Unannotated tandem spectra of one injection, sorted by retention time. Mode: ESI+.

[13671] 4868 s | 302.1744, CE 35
ions = {134.9985: 20, 136.0015: 20, 180.0521: 14, 181.1529: 18, 182.8497: 4, 188.0959: 9, 201.0359: 3, 202.0535: 6, 203.1182: 2, 204.0443: 6, 213.1560: 16, 214.1367: 31, 230.1414: 4, 231.0359: 43, 232.0729: 100, 273.3369: 14, 284.0654: 3, 285.1813: 4}

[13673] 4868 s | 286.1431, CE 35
ions = {200.9828: 100}

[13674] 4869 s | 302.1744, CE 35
ions = {134.9308: 27, 136.0064: 18, 180.1695: 7, 181.0988: 12, 189.9355: 2, 201.1119: 4, 202.1409: 5, 203.1832: 2, 204.1356: 3, 213.2726: 13, 214.1133: 28, 228.9904: 2, 231.1761: 27, 232.1891: 100, 273.1725: 3, 285.3256: 3}

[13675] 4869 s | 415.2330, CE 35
ions = {302.3041: 100, 329.2271: 4, 337.3971: 4, 355.2386: 6, 396.4232: 3, 397.3857: 5}

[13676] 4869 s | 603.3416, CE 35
ions = {201.1897: 2, 284.1435: 16, 302.1962: 100, 369.2723: 5, 500.2789: 9, 585.3564: 17}

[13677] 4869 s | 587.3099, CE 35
ions = {164.9683: 2, 201.1438: 21, 244.1019: 3, 255.1741: 2, 286.2036: 100, 302.3386: 9, 335.2796: 5, 352.0363: 2, 371.1953: 3, 399.0955: 3, 433.4825: 2, 439.4471: 20, 452.7404: 5, 456.4045: 7, 484.2618: 25, 496.6769: 3, 501.3425: 4, 502.3224: 41, 529.1794: 3, 551.4732: 3, 568.7763: 22, 569.4788: 62, 577.8145: 2}

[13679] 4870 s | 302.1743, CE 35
ions = {110.0113: 3, 134.9810: 26, 180.1735: 20, 182.8928: 3, 187.0681: 7, 189.0166: 2, 201.0760: 7, 202.9942: 3, 213.1123: 35, 231.0480: 100, 272.1682: 3}

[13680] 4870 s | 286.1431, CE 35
ions = {135.0711: 2, 201.1221: 100}

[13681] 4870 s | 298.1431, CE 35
ions = {98.0269: 4, 149.9924: 5, 227.0498: 100}

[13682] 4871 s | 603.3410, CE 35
ions = {284.1592: 9, 302.1879: 100, 369.2784: 6, 500.3757: 2, 585.2932: 17}

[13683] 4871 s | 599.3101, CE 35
ions = {177.0638: 7, 197.0516: 15, 227.1299: 29, 262.2661: 5, 295.3567: 2, 298.1617: 100, 301.1073: 2, 302.3094: 7, 403.1210: 4, 429.2300: 5, 430.3848: 6, 459.5289: 7, 469.5432: 4, 472.4478: 2, 486.4274: 9, 491.9260: 4, 514.3712: 10, 535.3905: 3, 536.5386: 8, 538.4262: 2, 550.4903: 3, 552.6539: 6, 553.3365: 5, 567.2271: 3, 570.4728: 3, 571.3951: 11, 580.5847: 4, 581.4703: 18, 583.6828: 6}

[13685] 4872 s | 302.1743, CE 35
ions = {110.1291: 3, 135.0103: 35, 140.1683: 2, 180.1293: 19, 187.1081: 5, 188.9847: 3, 201.0078: 9, 213.1588: 43, 229.1477: 2, 231.1311: 100, 254.2653: 2, 272.2331: 7}

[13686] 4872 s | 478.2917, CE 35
ions = {263.2495: 3, 337.3682: 49, 417.0482: 4, 460.1894: 100}

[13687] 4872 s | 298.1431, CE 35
ions = {97.9823: 4, 149.9960: 4, 227.0152: 100}

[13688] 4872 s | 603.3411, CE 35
ions = {213.2438: 2, 231.1425: 3, 284.2539: 6, 302.2155: 100, 369.3358: 4, 500.3413: 2, 518.2957: 2, 585.3176: 8}

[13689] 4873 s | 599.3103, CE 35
ions = {227.1237: 22, 298.2306: 100, 301.3052: 2, 321.2299: 2, 346.3395: 2, 383.3224: 4, 402.4567: 7, 407.2396: 2, 412.0831: 4, 418.3392: 5, 419.8145: 3, 429.1794: 4, 464.3789: 3, 474.4111: 4, 512.8769: 5, 513.9287: 4, 526.6013: 3, 549.3335: 4, 553.2789: 2, 555.7318: 3, 571.3174: 14, 580.6191: 10, 581.4294: 9, 583.7559: 10}

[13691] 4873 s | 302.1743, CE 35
ions = {110.0173: 2, 135.0026: 24, 180.1549: 21, 187.0415: 6, 189.0699: 3, 201.0645: 6, 213.1190: 34, 231.0453: 100, 272.2445: 5}

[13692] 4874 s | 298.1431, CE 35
ions = {98.0116: 5, 150.0836: 4, 227.1042: 100}

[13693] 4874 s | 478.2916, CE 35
ions = {263.2483: 3, 337.3771: 52, 417.2848: 4, 460.2203: 100}

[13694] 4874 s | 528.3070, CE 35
ions = {387.3164: 100, 510.4651: 4}

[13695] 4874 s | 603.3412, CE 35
ions = {213.0949: 3, 284.2667: 5, 302.2013: 100, 303.2429: 57, 586.2706: 7}

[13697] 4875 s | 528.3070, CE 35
ions = {387.3122: 100, 510.2368: 6}

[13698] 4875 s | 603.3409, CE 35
ions = {232.0026: 3, 284.0323: 3, 302.2349: 100, 303.2783: 56, 369.2781: 3, 501.5101: 2, 573.5571: 3, 585.4016: 4, 586.2862: 8, 587.6282: 3}

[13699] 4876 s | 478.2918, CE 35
ions = {263.3078: 2, 337.2888: 57, 417.2568: 3, 460.2543: 100}

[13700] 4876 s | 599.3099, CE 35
ions = {227.0851: 23, 298.2190: 100, 302.2281: 4, 312.2557: 4, 418.4200: 2, 458.3041: 4, 474.4070: 2, 484.4333: 4, 496.3221: 7, 514.2870: 4, 537.4708: 3, 571.5109: 8, 580.7805: 8, 581.4146: 18, 591.0370: 3}

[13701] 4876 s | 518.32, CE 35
ions = {184.0591: 13, 500.3688: 100}

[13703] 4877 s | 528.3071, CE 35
ions = {387.3062: 100, 510.2170: 6}

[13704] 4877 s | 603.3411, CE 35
ions = {284.1712: 5, 302.2277: 100, 303.3121: 18, 369.3449: 3, 585.1540: 4}

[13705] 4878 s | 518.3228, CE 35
ions = {184.0243: 17, 500.3937: 100}

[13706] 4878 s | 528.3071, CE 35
ions = {387.4036: 84, 388.4468: 100, 510.2669: 7, 511.2335: 6}

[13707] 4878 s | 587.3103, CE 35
ions = {201.1006: 5, 286.2040: 61, 287.2627: 27, 303.0962: 4, 335.1795: 4, 337.3922: 4, 397.2990: 2, 410.3259: 2, 420.3647: 3, 502.2723: 100, 503.2894: 32, 518.5165: 4, 542.1697: 2, 543.1487: 4, 569.2462: 16, 570.3212: 10}

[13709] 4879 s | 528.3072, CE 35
ions = {387.3692: 73, 388.3356: 100, 510.3237: 6, 511.4144: 6}

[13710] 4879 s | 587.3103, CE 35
ions = {284.2398: 2, 285.1566: 3, 286.1924: 68, 287.2222: 20, 303.2661: 3, 335.1780: 4, 336.1153: 5, 337.2794: 2, 420.4736: 2, 421.3082: 5, 455.4194: 3, 485.2709: 2, 498.2210: 3, 502.2365: 100, 503.2208: 64, 542.1238: 5, 569.4291: 15, 570.4064: 12}

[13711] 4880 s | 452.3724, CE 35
ions = {139.0014: 15, 147.1263: 11, 156.9314: 26, 167.0184: 16, 175.1459: 15, 179.1923: 15, 189.1552: 42, 191.1492: 18, 193.1428: 41, 195.0661: 9, 207.1696: 29, 209.2028: 30, 213.0189: 12, 225.0425: 12, 227.1501: 21, 241.0083: 15, 255.0469: 28, 266.8508: 13, 270.1512: 10, 273.2815: 100, 281.3437: 16, 291.3536: 86, 295.2017: 15, 297.3171: 12, 308.8015: 17, 311.1674: 51, 323.1077: 15, 389.0641: 10, 392.3744: 12, 393.2432: 30, 408.4714: 28, 416.2931: 10, 417.1303: 14, 424.7372: 15, 434.2891: 28, 435.3559: 30}

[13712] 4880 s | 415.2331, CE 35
ions = {302.2253: 43, 303.3043: 100, 329.1449: 3, 330.4069: 2, 353.3565: 3, 356.2738: 6, 360.0506: 3, 384.4268: 3, 385.3240: 2, 397.4784: 6}

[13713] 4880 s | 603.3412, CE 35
ions = {231.1246: 4, 284.2081: 2, 285.6910: 4, 302.2315: 84, 303.2389: 100, 304.2183: 28, 308.3372: 6, 313.2357: 3, 320.1059: 16, 325.1835: 3, 370.2189: 2, 431.9910: 2, 545.6957: 3, 586.8092: 4, 587.6028: 4, 596.5945: 3}

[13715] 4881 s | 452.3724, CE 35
ions = {144.0364: 16, 147.0065: 14, 151.0869: 21, 157.0503: 11, 162.8921: 24, 165.0525: 27, 175.1412: 8, 177.1929: 7, 179.1065: 19, 189.1307: 54, 195.1492: 21, 203.2244: 25, 207.1335: 65, 209.1124: 63, 221.2285: 23, 225.0877: 12, 227.1897: 13, 231.0695: 16, 235.2890: 9, 241.1852: 24, 255.1370: 50, 267.0681: 26, 269.1621: 20, 273.1666: 100, 281.2452: 16, 283.3069: 34, 291.3471: 84, 297.2097: 13, 311.2957: 17, 322.0886: 12, 322.8896: 28, 381.0597: 12, 389.3250: 9, 393.4479: 32, 409.4340: 14, 427.0415: 12}

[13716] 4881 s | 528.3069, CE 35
ions = {387.3376: 82, 388.3146: 100, 510.2298: 5, 511.2463: 7}

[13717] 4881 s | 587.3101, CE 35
ions = {201.1467: 8, 202.0697: 2, 284.2356: 7, 285.3358: 2, 286.1522: 44, 287.3166: 35, 303.3468: 4, 315.3606: 2, 335.2075: 4, 418.0431: 3, 420.2679: 7, 421.2629: 3, 475.2023: 3, 502.2101: 100, 503.2795: 45, 505.0265: 2, 551.3506: 2, 569.4073: 10, 570.3831: 11, 580.9855: 3}

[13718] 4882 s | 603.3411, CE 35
ions = {213.1024: 3, 302.2217: 100, 303.2340: 81, 304.2523: 35, 320.2365: 5, 586.3249: 5, 587.2794: 9}

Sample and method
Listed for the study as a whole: food metagenome, blank sample
Mass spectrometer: LTQ-FT (Thermo Fisher Scientific)
Sample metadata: organism: food metagenome; food: Pork sausage Vienna
Data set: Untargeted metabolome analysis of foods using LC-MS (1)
